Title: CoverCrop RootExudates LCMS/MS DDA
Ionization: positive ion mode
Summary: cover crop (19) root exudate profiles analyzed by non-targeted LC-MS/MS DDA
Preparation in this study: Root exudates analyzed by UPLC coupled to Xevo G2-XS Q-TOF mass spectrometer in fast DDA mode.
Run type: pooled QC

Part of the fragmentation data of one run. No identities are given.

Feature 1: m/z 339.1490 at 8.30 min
mz,intensity
82.069,79
91.061,31
93.073,100
108.090,31
126.081,26
140.928,27
145.098,34
149.094,24
153.084,58
158.099,22
160.121,43
162.113,24
179.075,32
188.118,29
195.029,29
208.171,25
210.128,27
211.158,47
212.160,76
219.090,29
221.120,23
229.118,42
248.150,51
251.165,35
253.117,24
257.102,29
263.174,40
267.749,45
268.081,26
277.251,24
278.286,34
292.200,24
294.186,32
313.071,25
322.260,35
336.203,52

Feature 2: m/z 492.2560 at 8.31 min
mz,intensity
107.053,4
137.137,4
203.142,4
231.135,9
235.131,7
236.049,4
247.169,4
259.134,25
263.163,18
263.178,7
264.170,9
273.154,4
291.159,29
292.156,4
292.169,6
301.155,4
313.229,5
319.155,54
320.155,12
323.173,8
323.190,32
324.198,5
351.180,100
352.170,3
352.187,9
355.211,19
356.218,7
363.195,3
383.219,8
384.223,4
414.250,5
415.229,8
443.230,3
474.337,4
475.282,4
492.260,9

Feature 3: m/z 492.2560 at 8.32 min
mz,intensity
147.128,4
175.153,4
211.093,3
231.138,5
231.148,5
254.087,4
259.133,27
259.154,3
260.143,8
263.165,11
263.174,5
265.221,3
273.143,6
273.158,3
287.130,5
291.160,53
292.167,10
319.134,3
319.155,73
319.175,6
320.159,19
323.185,26
323.201,5
324.196,9
351.181,100
352.181,9
352.199,9
355.191,3
355.214,15
383.175,3
383.194,5
383.207,9
385.216,3
415.229,6
443.235,8
451.792,5

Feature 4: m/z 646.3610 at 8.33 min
mz,intensity
112.118,70
134.042,41
141.093,38
155.071,35
235.063,35
265.094,36
265.116,39
295.125,45
343.138,49
348.130,42
359.256,38
391.069,35
391.255,51
413.315,38
465.797,76
466.324,100
467.235,41
470.340,34
498.381,46
499.705,59
524.270,36
539.075,36
549.391,73
556.250,35
565.606,36
596.935,34
603.356,35
610.385,65
623.600,41
624.710,49
624.868,73
629.334,58

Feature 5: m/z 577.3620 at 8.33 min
mz,intensity
120.069,6
136.080,5
163.154,4
231.101,8
256.179,5
257.224,8
259.244,5
266.179,8
269.122,5
301.080,4
330.259,7
347.110,8
394.315,4
399.185,5
412.304,4
414.330,4
430.326,4
431.323,5
455.046,4
457.196,4
475.244,8
513.367,6
515.391,5
531.384,12
541.366,100
541.389,19
541.833,8
542.357,9
542.382,29
547.702,7
559.378,20
560.281,4
560.365,8
561.328,5
561.384,9

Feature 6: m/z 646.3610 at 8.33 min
mz,intensity
89.061,39
190.093,36
192.102,43
208.070,47
263.179,36
266.106,61
280.131,60
284.226,91
323.155,49
331.265,59
365.171,39
382.245,36
397.727,37
399.179,43
406.212,37
414.117,53
457.254,40
471.166,54
487.711,91
492.160,54
518.233,57
530.261,40
549.816,83
565.321,78
566.024,47
568.284,47
570.302,51
587.328,60
601.299,100
611.188,53
624.462,44
628.105,37
638.368,77

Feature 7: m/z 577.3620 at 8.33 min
mz,intensity
108.081,4
120.069,4
176.123,4
185.105,5
213.137,5
214.125,4
231.124,6
244.142,3
248.169,4
265.108,4
313.218,4
328.651,3
343.217,4
350.390,4
380.692,5
413.322,5
414.338,8
440.342,5
452.204,3
474.309,5
477.260,4
514.372,7
531.371,3
531.390,8
532.382,5
537.207,4
541.276,6
541.366,100
542.201,5
542.374,42
559.382,16
560.276,6
560.352,7
560.376,5
560.401,6
568.730,3

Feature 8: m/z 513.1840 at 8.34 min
mz,intensity
91.057,20
121.030,40
121.062,10
126.010,18
135.080,51
174.077,8
183.110,13
185.144,11
199.110,8
211.127,9
223.114,10
226.057,19
226.068,9
235.121,12
237.094,14
266.228,11
268.164,8
281.079,62
288.113,19
313.198,8
331.129,54
331.141,100
331.194,12
332.124,12
349.127,21
374.216,8
375.123,44
376.165,9
396.171,9
401.146,15
406.726,8
415.143,10
419.143,10
420.157,10
465.242,9
486.796,10

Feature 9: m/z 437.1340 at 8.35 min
mz,intensity
93.064,6
93.075,9
95.052,5
111.083,5
121.027,7
121.035,31
121.068,9
121.096,5
123.048,8
135.086,5
145.103,6
165.064,5
187.143,5
200.145,5
208.014,5
213.035,5
213.168,5
237.092,9
243.065,6
272.176,5
273.192,7
275.124,5
281.079,100
282.086,9
282.098,5
309.992,6
310.182,5
320.244,6
355.074,6
355.134,12
356.270,5
377.266,8
383.216,6
391.148,11
391.287,5
391.651,6

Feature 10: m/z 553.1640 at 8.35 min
mz,intensity
119.092,61
135.082,29
135.092,47
145.066,24
151.089,47
159.124,30
164.910,28
173.132,25
197.051,35
200.118,34
217.200,36
219.147,25
233.062,30
239.127,33
264.064,54
271.142,50
293.215,57
299.224,73
313.141,28
373.231,39
374.242,49
380.689,27
425.203,29
438.219,100
452.272,36
467.196,41
468.698,31
472.125,57
491.384,28
494.270,27
508.270,34
509.210,39
510.210,52
511.231,30
517.311,53
523.272,35

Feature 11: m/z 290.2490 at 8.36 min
mz,intensity
105.075,16
134.094,40
134.101,14
135.106,100
143.084,12
147.118,12
148.108,23
148.116,43
159.095,9
159.121,18
161.106,12
163.134,10
165.090,15
175.113,11
185.138,11
203.149,11
234.229,12
246.128,9
260.140,8
272.154,12
273.176,9
275.177,8

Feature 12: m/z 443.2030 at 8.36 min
mz,intensity
113.068,9
125.102,5
147.122,6
152.151,7
175.111,10
203.104,7
203.141,29
213.127,6
217.125,10
219.143,8
231.139,100
232.145,14
235.122,11
235.133,19
235.173,5
241.125,20
243.145,5
245.164,5
246.134,5
257.156,5
259.134,94
260.135,15
263.167,67
264.170,12
273.140,19
273.152,16
291.163,89
301.146,10
317.217,5
319.154,20
323.190,31
351.192,7
362.155,9
385.239,5
412.202,6
443.205,8

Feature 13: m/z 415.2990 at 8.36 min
mz,intensity
91.056,2
111.128,2
119.085,10
131.090,2
135.075,2
153.174,2
159.084,2
159.091,2
160.078,3
177.094,4
177.109,2
191.105,2
229.124,2
231.137,5
231.146,6
235.130,3
235.164,3
235.184,2
259.123,2
259.132,7
263.165,3
273.146,4
273.158,2
285.150,3
291.162,4
294.279,14
296.293,23
296.307,15
297.300,2
298.722,3
319.158,3
340.285,100
341.290,17
355.215,2
375.208,3
415.295,10

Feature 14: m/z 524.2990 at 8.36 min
mz,intensity
89.058,16
89.063,12
101.067,20
105.069,18
106.071,8
108.064,23
121.065,100
133.080,30
133.086,84
139.035,8
147.084,31
165.096,26
177.112,34
209.123,18
209.133,33
227.138,9
261.115,12
270.168,11
315.185,9
319.690,10
351.161,8
357.201,12
359.182,11
367.022,9
373.191,9
384.953,9
387.245,10
403.238,19
404.241,10
409.321,11
451.201,10
481.076,10
484.317,14
493.320,12
507.311,14
524.297,28

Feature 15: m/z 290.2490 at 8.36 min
mz,intensity
81.077,13
95.086,14
119.081,12
123.082,11
123.090,14
129.017,12
134.095,47
135.102,100
135.115,19
136.105,26
143.091,12
148.112,42
156.091,11
157.101,16
157.108,12
163.082,11
163.137,11
175.117,11
176.143,18
181.072,11
184.122,10
185.132,19
204.099,12
205.090,15
218.184,11
232.205,13
245.188,14
246.141,15
246.236,11
247.142,21
260.148,26
260.231,11
261.153,11
273.169,12
274.156,12
275.158,11

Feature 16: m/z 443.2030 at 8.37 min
mz,intensity
127.084,6
131.081,5
147.084,5
147.116,8
148.118,5
169.090,7
175.121,8
189.090,10
203.144,16
205.201,5
213.125,7
213.137,6
222.079,5
231.140,65
232.136,8
235.133,7
237.222,5
241.122,5
243.137,6
245.156,15
259.136,78
263.166,56
264.165,5
273.145,19
273.158,16
291.159,100
292.163,16
301.147,6
304.694,8
305.175,6
319.156,18
319.166,5
323.182,9
324.195,11
351.180,12
362.170,5

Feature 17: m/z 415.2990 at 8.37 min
mz,intensity
76.052,3
119.092,8
125.141,3
147.083,2
159.096,2
160.072,7
160.087,2
175.117,9
177.097,10
177.109,2
185.142,3
193.098,2
203.146,5
205.138,3
209.121,3
213.129,4
231.138,10
236.142,2
241.124,3
259.130,8
291.165,14
292.162,4
294.276,10
296.298,100
297.295,11
319.150,3
320.164,2
331.196,3
334.844,3
340.285,77
341.284,17
341.301,7
370.182,2
371.277,3
375.255,3
415.296,12

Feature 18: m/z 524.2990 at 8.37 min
mz,intensity
89.056,29
89.066,72
105.068,19
105.073,60
106.079,21
109.105,22
119.052,21
121.060,42
121.069,66
126.067,17
133.061,16
133.083,32
133.089,78
140.094,22
149.096,19
165.085,16
165.094,100
177.114,40
186.121,18
209.115,19
223.104,18
225.127,28
227.139,19
257.095,23
261.151,20
298.195,18
344.164,26
370.272,17
384.094,25
402.260,22
404.244,23
420.194,18
445.270,16
465.263,20
497.217,17
524.304,63

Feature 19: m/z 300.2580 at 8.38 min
mz,intensity
57.073,4
57.078,1
58.065,12
71.088,5
85.101,3
102.051,4
102.058,1
104.072,100
105.074,3
107.091,1
123.089,2
124.080,2
137.140,2
143.086,1
147.114,3
159.121,2
161.059,3
174.135,1
180.095,1
183.051,2
183.091,2
183.923,1
186.128,2
195.113,2
197.110,2
200.145,4
204.150,3
216.141,2
227.082,1
231.104,3
246.146,2
258.092,2
258.193,2
259.159,2
260.195,1
286.165,3

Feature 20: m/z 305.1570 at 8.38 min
mz,intensity
70.030,5
79.053,4
99.035,5
107.084,6
113.034,83
113.042,31
114.029,11
134.089,3
141.032,100
142.038,5
143.090,3
147.086,4
157.090,3
161.102,3
180.084,6
180.099,5
184.114,3
185.091,5
185.102,5
195.102,8
196.099,14
199.146,5
212.236,3
214.967,4
215.182,7
216.065,4
219.082,4
223.106,40
223.117,22
224.105,5
224.117,9
247.113,5
260.181,5
260.228,3
264.205,3
288.190,9

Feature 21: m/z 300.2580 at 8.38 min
mz,intensity
58.064,19
69.070,2
71.087,2
85.105,6
100.116,3
104.072,100
105.068,2
105.074,3
120.078,2
131.071,2
133.116,6
161.122,5
162.136,2
171.083,2
174.126,2
176.104,2
187.133,4
188.154,4
197.108,4
199.164,3
203.124,3
214.153,2
214.168,4
215.101,2
228.100,2
230.178,2
233.045,2
243.113,3
245.133,2
257.226,3
259.178,2
260.205,4
272.181,2
272.195,3
290.812,2
293.198,2

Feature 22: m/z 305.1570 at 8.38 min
mz,intensity
70.028,6
98.026,4
105.077,4
107.086,10
113.034,71
113.040,25
114.044,4
129.073,4
131.084,11
135.097,7
141.031,100
150.093,4
157.102,6
159.122,12
160.095,5
163.101,4
169.107,6
171.046,4
178.089,6
195.112,26
196.095,9
196.113,5
197.095,4
199.152,6
213.120,4
218.088,6
218.102,7
223.108,83
224.105,6
224.117,4
245.176,5
262.158,5
263.050,5
274.170,5
278.202,6
305.159,13

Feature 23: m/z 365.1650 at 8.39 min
mz,intensity
105.032,31
105.071,42
120.092,44
123.118,42
135.083,45
137.098,32
153.133,38
165.041,31
166.051,64
193.129,33
201.172,37
220.129,31
225.134,31
249.113,31
249.189,46
251.095,46
257.160,37
260.156,42
260.862,47
263.036,31
263.139,80
266.127,33
279.124,31
280.194,59
283.109,36
284.153,100
284.251,49
288.889,37
293.128,42
293.158,54
303.267,32
303.813,41
305.221,80
307.035,46
318.238,36
360.833,40

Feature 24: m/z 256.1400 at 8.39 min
mz,intensity
109.099,3
109.108,4
123.117,3
131.087,4
133.076,4
135.120,8
136.120,3
157.090,5
169.100,3
171.106,5
172.113,3
172.129,3
185.113,3
186.102,5
198.090,4
198.097,4
199.101,4
200.107,53
201.104,3
202.128,4
212.109,11
214.125,100
215.119,4
215.128,4
222.122,5
223.137,7
226.121,29
226.132,21
227.127,7
227.140,5
238.129,6
238.158,6
240.144,4
241.090,6
241.157,3
256.142,3

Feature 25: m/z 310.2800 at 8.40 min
mz,intensity
71.048,2
77.039,2
81.069,4
84.080,2
86.019,2
95.089,10
100.109,2
105.039,7
105.072,3
107.083,2
109.097,3
121.102,4
145.095,2
149.137,3
159.083,2
181.070,4
184.206,2
184.991,2
196.107,2
204.097,2
209.142,2
210.215,2
210.226,6
223.050,3
224.148,2
225.116,2
228.234,100
229.238,6
229.247,5
231.173,2
236.136,2
265.098,2
267.175,4
267.192,2
269.193,5
282.193,4

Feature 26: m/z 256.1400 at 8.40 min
mz,intensity
81.071,8
95.091,4
109.068,3
112.036,3
126.060,4
131.084,3
141.070,3
143.086,3
149.143,3
157.103,3
168.098,4
171.105,3
172.115,4
173.101,6
180.084,4
180.092,3
182.104,9
186.094,7
194.104,4
199.140,4
200.108,61
209.116,4
212.109,8
213.109,3
213.153,5
214.125,100
215.121,8
215.132,11
223.130,3
223.147,6
226.124,40
227.128,20
227.142,3
238.163,4
241.084,5
241.097,14

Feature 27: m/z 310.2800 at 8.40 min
mz,intensity
69.067,4
71.048,5
72.048,4
97.066,4
109.100,4
123.116,4
136.022,8
137.028,8
137.063,7
137.098,5
150.089,5
151.111,4
153.069,5
173.141,4
187.111,6
197.088,6
205.056,4
210.227,11
211.131,9
212.149,4
215.190,8
228.232,100
228.241,27
229.243,12
238.163,7
239.165,4
243.108,4
251.124,4
252.169,6
253.107,4
266.204,4
269.183,11
269.199,16
270.195,11
270.209,18
280.218,6

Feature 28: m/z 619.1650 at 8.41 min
mz,intensity
121.028,2
143.048,1
147.123,1
149.024,100
150.028,5
171.046,2
189.057,14
207.066,79
208.072,6
229.088,2
247.098,12
248.097,1
293.100,1
297.037,5
298.049,1
337.065,1
339.087,7
339.103,2
340.091,1
355.082,17
356.087,1
395.110,5
413.123,5
453.160,1
484.792,1
561.138,14
561.153,5
562.147,4

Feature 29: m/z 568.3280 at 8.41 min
mz,intensity
89.062,72
105.070,66
106.072,9
121.063,92
121.071,74
131.091,11
133.086,76
133.093,96
147.083,41
149.097,17
165.098,27
166.096,12
177.105,11
177.113,50
193.128,18
209.120,27
219.154,10
220.165,11
223.113,25
225.132,17
235.109,11
251.146,16
253.156,15
255.165,11
257.196,11
259.181,10
269.157,100
270.165,13
321.997,11
352.182,10
355.084,11
385.232,9
447.262,21
532.344,10
551.323,11
568.326,18

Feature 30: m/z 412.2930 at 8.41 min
mz,intensity
72.081,28
72.088,7
91.055,32
91.064,8
110.111,4
114.057,4
133.028,8
135.114,5
149.023,34
149.034,13
161.967,6
161.978,5
162.984,4
189.057,43
207.058,6
207.065,9
209.124,7
211.116,4
233.153,11
261.147,5
269.048,5
281.047,7
289.121,9
289.138,48
297.039,52
297.056,13
298.047,8
300.190,14
304.268,4
320.259,100
321.260,26
331.131,6
337.237,10
349.200,5
355.089,11
372.178,5

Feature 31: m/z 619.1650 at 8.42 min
mz,intensity
121.027,3
149.024,88
150.026,2
150.033,2
171.043,3
189.055,12
190.061,3
207.066,100
208.067,3
229.048,1
229.095,1
247.097,10
247.109,2
248.107,1
339.072,1
339.089,6
355.082,18
356.076,1
395.111,5
396.119,1
413.123,7
414.137,4
453.154,1
561.143,15
562.126,1
562.146,6
601.153,1

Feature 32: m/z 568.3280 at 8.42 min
mz,intensity
89.059,43
89.063,16
105.071,66
119.054,21
119.078,9
121.065,90
131.080,11
133.082,47
133.090,100
133.099,19
134.089,29
135.084,12
145.094,9
147.084,20
165.095,14
177.111,19
202.095,9
209.120,11
221.136,12
223.109,11
225.135,35
252.133,13
259.115,15
269.148,38
269.159,41
309.285,10
403.227,12
447.266,37
451.228,10
488.681,13
502.221,19
526.129,16
527.252,12
528.355,15
533.238,9
551.341,9

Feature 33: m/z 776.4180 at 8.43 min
mz,intensity
116.072,6
146.061,6
224.200,2
229.098,3
237.126,1
247.108,18
248.112,2
252.195,2
265.118,3
279.135,4
365.150,1
380.184,1
382.179,4
392.161,7
397.251,2
410.171,100
411.176,15
480.288,2
498.295,2
498.314,2
525.235,44
526.238,11
643.349,4
644.357,2
661.362,4
662.370,1
776.418,5

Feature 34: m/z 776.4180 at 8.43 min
mz,intensity
116.071,7
146.061,5
224.202,2
229.098,4
237.132,1
247.108,19
248.114,2
252.197,2
265.121,3
279.137,3
337.160,2
364.163,1
380.184,2
382.182,6
392.157,5
392.173,2
393.161,1
397.249,3
410.171,100
411.175,17
480.291,3
498.297,3
525.235,50
526.240,10
643.356,4
661.362,4
758.424,1
776.427,5

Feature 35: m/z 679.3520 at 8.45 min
mz,intensity
118.066,3
146.063,37
148.945,3
207.065,3
219.114,13
224.198,8
224.208,8
246.142,4
247.110,100
248.115,8
252.197,9
263.101,4
263.116,4
265.111,3
282.108,4
283.128,11
309.110,7
359.200,5
383.161,7
383.173,3
384.162,5
397.248,9
400.186,5
400.212,6
410.166,5
413.129,4
428.181,38
429.182,8
429.199,7
583.273,3
586.000,5
597.250,6
619.177,4
619.204,3
643.399,4
662.315,4

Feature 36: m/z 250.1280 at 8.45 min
mz,intensity
91.051,2
93.070,3
105.066,3
106.078,2
119.082,2
121.102,2
143.093,2
179.084,2
191.147,3
208.116,4
219.087,2
219.103,2
220.106,9
220.117,7
221.120,100
222.120,9
222.133,19
234.128,9
235.137,88
236.138,13
236.148,6

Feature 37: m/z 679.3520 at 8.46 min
mz,intensity
120.077,6
146.055,7
146.063,30
149.031,7
173.097,7
189.053,7
190.094,6
207.062,15
207.074,13
219.112,6
224.201,23
247.111,100
247.124,13
248.108,22
252.195,12
278.148,6
297.149,7
307.204,6
355.085,11
397.248,8
397.261,11
410.179,7
428.184,99
429.046,7
429.190,8
435.196,6
461.357,5
517.743,5
580.321,15
591.289,7
596.219,6
597.255,14
618.406,7
619.185,12
619.213,7
661.357,6

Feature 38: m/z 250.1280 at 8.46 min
mz,intensity
91.055,2
105.073,4
109.099,3
119.093,3
121.108,3
128.068,3
145.075,2
147.107,2
163.061,2
166.080,3
179.082,2
194.105,4
205.111,2
206.090,4
206.100,5
208.108,6
208.119,4
220.112,7
221.122,100
222.126,11
222.138,12
223.130,4
233.105,4
234.122,6
234.139,2
235.134,99
236.132,4
236.141,7
236.151,5

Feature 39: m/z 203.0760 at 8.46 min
mz,intensity
77.040,12
79.052,11
79.057,11
91.055,59
91.060,24
103.053,10
103.060,10
105.066,25
105.074,26
106.076,9
107.086,15
115.055,52
116.058,12
117.071,42
119.086,75
121.067,15
128.060,23
129.070,62
130.080,9
131.049,11
131.084,15
133.098,10
135.077,11
141.069,41
142.079,100
143.084,19
145.064,53
145.075,9
145.100,14
147.118,17
157.102,20
158.111,9
159.078,14
160.082,10
160.090,20
160.122,9

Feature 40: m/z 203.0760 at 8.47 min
mz,intensity
77.039,11
79.057,16
91.052,20
91.060,35
105.071,53
106.080,9
107.085,9
115.055,26
116.061,18
117.070,33
119.085,100
121.068,8
127.057,6
128.060,25
128.071,9
129.069,26
130.080,10
131.048,13
131.085,26
132.092,7
133.066,12
133.100,17
141.065,14
141.072,32
142.079,96
143.087,10
145.066,49
146.073,10
147.082,10
147.119,16
157.097,10
157.106,10
159.079,9
159.118,8
160.089,42
175.112,26
